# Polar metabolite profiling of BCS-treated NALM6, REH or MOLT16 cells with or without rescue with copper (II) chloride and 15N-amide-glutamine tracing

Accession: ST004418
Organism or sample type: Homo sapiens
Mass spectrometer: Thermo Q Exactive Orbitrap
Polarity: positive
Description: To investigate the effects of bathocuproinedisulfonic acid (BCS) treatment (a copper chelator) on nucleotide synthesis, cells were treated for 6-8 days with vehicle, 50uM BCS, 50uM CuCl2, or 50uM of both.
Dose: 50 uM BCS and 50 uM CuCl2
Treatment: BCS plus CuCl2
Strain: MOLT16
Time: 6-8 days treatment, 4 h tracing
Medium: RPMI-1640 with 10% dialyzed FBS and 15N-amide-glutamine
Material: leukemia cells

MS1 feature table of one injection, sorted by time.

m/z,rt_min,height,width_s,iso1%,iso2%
767.571,3.67,1.3e5,13,-,-
178.159,3.67,1.3e5,64,-,-
164.144,3.67,1.1e5,7,-,-
228.232,3.67,1.1e5,55,-,-
186.076,3.69,8.1e5,22,-,-
174.076,3.69,5.4e5,80,-,-
359.107,3.69,3.1e5,25,-,-
170.097,3.69,2.4e5,133,-,-
345.118,3.69,1.9e5,41,-,-
287.123,3.69,9.3e4,26,-,-
341.096,3.72,3.9e5,64,-,-
144.066,3.72,3.0e5,35,-,-
257.089,3.72,2.9e5,13,-,-
877.913,3.72,1.5e5,23,-,-
313.142,3.72,1.4e5,37,-,-
382.981,3.72,1.1e5,25,-,-
157.170,3.72,1.0e5,41,-,-
187.061,3.72,8.3e4,12,-,-
127.087,3.74,7.8e5,33,-,-
270.315,3.74,2.4e5,58,-,-
127.050,3.74,1.5e5,30,-,-
123.100,3.74,1.3e5,48,-,-
461.206,3.74,1.0e5,13,-,-
316.040,3.77,8.3e5,44,-,-
82.053,3.77,1.2e5,42,-,-
245.113,3.77,1.2e5,26,-,-
118.065,3.77,1.0e5,9,-,-
445.108,3.79,8.1e5,105,-,-
420.317,3.79,1.9e5,181,-,-
721.503,3.79,1.5e5,61,-,-
117.066,3.79,1.0e5,17,-,-
446.003,3.81,5.8e5,42,-,-
216.106,3.81,2.1e5,41,-,-
396.960,3.81,1.7e5,39,-,-
109.076,3.81,1.4e5,28,-,-
335.014,3.81,1.2e5,12,-,-
177.114,3.81,1.1e5,16,-,-
265.062,3.81,1.0e5,13,-,-
720.550,3.81,9.4e4,20,-,-
257.090,3.84,3.3e5,19,-,-
255.097,3.84,2.6e5,41,-,-
100.063,3.84,1.6e5,85,-,-
523.080,3.84,1.5e5,16,-,-
283.078,3.84,1.0e5,27,-,-
134.071,3.84,1.0e5,19,-,-
208.170,3.84,9.8e4,9,-,-
342.026,3.86,6.8e5,19,-,-
487.005,3.86,3.4e5,30,-,-
399.102,3.86,3.0e5,45,-,-
446.019,3.86,2.8e5,20,-,-
537.193,3.86,1.3e5,13,-,-
229.081,3.86,1.2e5,27,-,-
209.154,3.86,1.0e5,33,-,-
359.053,3.89,3.9e5,22,-,-
257.094,3.89,1.7e5,55,-,-
199.145,3.89,1.5e5,97,-,-
169.061,3.89,1.2e5,14,-,-
309.226,3.89,9.8e4,25,-,-
164.093,3.89,9.4e4,22,-,-
233.085,3.89,8.6e4,13,-,-
445.945,3.91,7.8e5,67,-,-
449.968,3.91,5.5e5,59,-,-
324.016,3.91,5.3e5,20,22,-
150.113,3.91,2.3e5,29,-,-
111.493,3.91,2.0e5,70,-,-
248.076,3.91,8.1e4,7,-,-
270.096,3.94,1.7e5,23,-,-
190.071,3.94,1.0e5,20,-,-
459.974,3.94,1.0e5,46,-,-
90.547,3.94,9.3e4,16,-,-
180.078,3.94,9.3e4,12,-,-
151.087,3.96,5.7e5,59,-,-
252.107,3.96,3.7e5,25,-,-
154.050,3.96,2.6e5,36,-,-
194.104,3.96,1.3e5,13,-,-
258.107,3.96,1.2e5,22,-,-
99.092,3.96,1.1e5,19,-,-
428.950,3.98,2.6e5,14,-,-
112.051,3.98,1.4e5,23,-,-
445.926,3.98,1.3e5,12,-,-
250.092,3.98,8.8e4,10,-,-
142.061,3.98,8.7e4,14,-,-
412.935,4.01,3.0e5,42,-,-
214.091,4.03,4.0e5,58,-,-
369.091,4.03,1.4e5,61,-,-
265.062,4.03,1.3e5,32,-,-
260.084,4.03,1.2e5,32,-,-
139.050,4.06,5.8e5,42,-,-
104.071,4.06,5.2e5,41,-,-
136.039,4.06,1.5e5,38,-,-
90.107,4.06,1.4e5,38,-,-
123.100,4.06,1.4e5,13,-,-
436.932,4.06,9.9e4,14,-,-
814.627,4.06,8.4e4,9,-,-
172.080,4.06,8.1e4,16,-,-
411.943,4.08,3.6e5,59,-,-
445.935,4.08,3.2e5,62,-,-
414.033,4.08,2.8e5,17,-,-
449.981,4.08,2.4e5,35,-,-
184.072,4.08,2.3e5,23,-,-
270.090,4.08,1.8e5,29,-,-
237.196,4.08,1.0e5,9,-,-
475.012,4.08,1.0e5,27,-,-
257.062,4.10,4.4e5,56,-,-
869.938,4.10,1.5e5,146,-,-
302.105,4.13,2.9e5,43,-,-
450.973,4.13,1.4e5,23,-,-
285.053,4.13,1.2e5,19,-,-
130.050,4.15,7.8e5,19,-,-
215.066,4.15,4.0e5,46,-,-
155.045,4.15,4.0e5,36,-,-
173.056,4.15,1.7e5,42,-,-
447.346,4.15,1.6e5,9,-,-
258.060,4.15,1.5e5,45,-,-
214.119,4.15,1.2e5,48,-,-
154.074,4.15,1.2e5,14,-,-
205.086,4.15,1.2e5,41,-,-
90.218,4.15,9.4e4,13,-,-
258.073,4.18,3.8e5,61,-,-
124.092,4.18,2.9e5,38,-,-
112.039,4.18,2.8e5,38,-,-
146.045,4.18,1.1e5,14,-,-
435.938,4.18,9.9e4,16,-,-
733.000,4.18,9.2e4,14,-,-
491.983,4.20,4.9e5,175,31,-
124.090,4.20,3.4e5,9,-,-
303.070,4.20,2.4e5,27,-,-
268.092,4.20,2.1e5,52,-,-
315.173,4.20,1.2e5,17,-,-
281.139,4.20,1.0e5,16,-,-
227.049,4.20,9.8e4,10,-,-
352.320,4.22,1.3e5,88,-,-
242.175,4.22,9.9e4,20,-,-
179.093,4.25,8.8e5,6,-,-
163.098,4.25,8.3e5,6,-,-
309.064,4.25,7.7e5,10,-,-
152.082,4.25,7.5e5,6,-,-
73.076,4.25,7.3e5,6,-,-
193.109,4.25,6.9e5,9,-,-
155.093,4.25,6.8e5,6,-,-
167.093,4.25,6.6e5,6,-,-
138.066,4.25,6.5e5,6,-,-
165.114,4.25,6.5e5,6,-,-
149.082,4.25,6.3e5,6,-,-
138.103,4.25,6.2e5,6,-,-
157.097,4.25,5.7e5,29,-,-
169.109,4.25,5.6e5,6,-,-
126.066,4.25,5.6e5,6,-,-
170.093,4.25,5.5e5,9,-,-
168.113,4.25,5.1e5,9,-,-
181.109,4.25,5.1e5,9,-,-
175.098,4.25,4.9e5,10,-,-
165.077,4.25,4.7e5,6,-,-
150.103,4.25,4.6e5,10,-,-
164.082,4.25,4.4e5,9,-,-
129.102,4.25,3.9e5,7,-,-
161.082,4.25,3.8e5,7,-,-
134.071,4.25,3.6e5,4,-,-
209.104,4.25,3.6e5,7,-,-
176.093,4.25,3.0e5,9,-,-
164.093,4.25,3.0e5,9,-,-
286.065,4.25,2.1e5,68,-,-
210.134,4.25,1.7e5,10,-,-
85.040,4.25,1.6e5,80,-,-
211.054,4.25,1.5e5,20,-,-
449.030,4.25,1.1e5,30,-,-
246.098,4.25,1.0e5,13,-,-
217.082,4.27,3.3e5,26,-,-
290.240,4.27,1.5e5,46,-,-
187.072,4.27,1.4e5,36,-,-
327.007,4.30,1.2e5,62,-,-
254.095,4.32,1.1e5,14,-,-
329.097,4.32,1.1e5,29,-,-
413.993,4.35,5.9e5,20,-,-
241.082,4.35,1.8e5,48,-,-
84.056,4.35,1.4e5,29,-,-
243.049,4.35,9.7e4,9,-,-
103.956,4.35,9.3e4,17,-,-
199.072,4.37,1.9e5,29,-,-
281.098,4.37,1.5e5,26,-,-
315.118,4.37,1.1e5,13,-,-
245.194,4.37,9.3e4,16,-,-
90.218,4.37,8.6e4,22,-,-
218.138,4.39,4.6e5,32,-,-
286.091,4.39,2.6e5,25,-,-
201.051,4.39,1.7e5,10,-,-
90.547,4.39,1.4e5,10,-,-
188.056,4.39,1.1e5,14,-,-
748.610,4.39,9.1e4,13,-,-
320.022,4.42,1.2e5,46,-,-
203.055,4.44,3.3e5,33,-,-
355.004,4.44,1.3e5,12,-,-
226.017,4.44,1.2e5,22,-,-
90.108,4.47,3.5e5,33,-,-
327.117,4.47,3.1e5,30,-,-
362.079,4.47,2.8e5,29,-,-
127.039,4.47,2.5e5,33,-,-
259.091,4.47,2.4e5,20,-,-
102.128,4.47,1.4e5,27,-,-
329.004,4.47,1.1e5,42,-,-
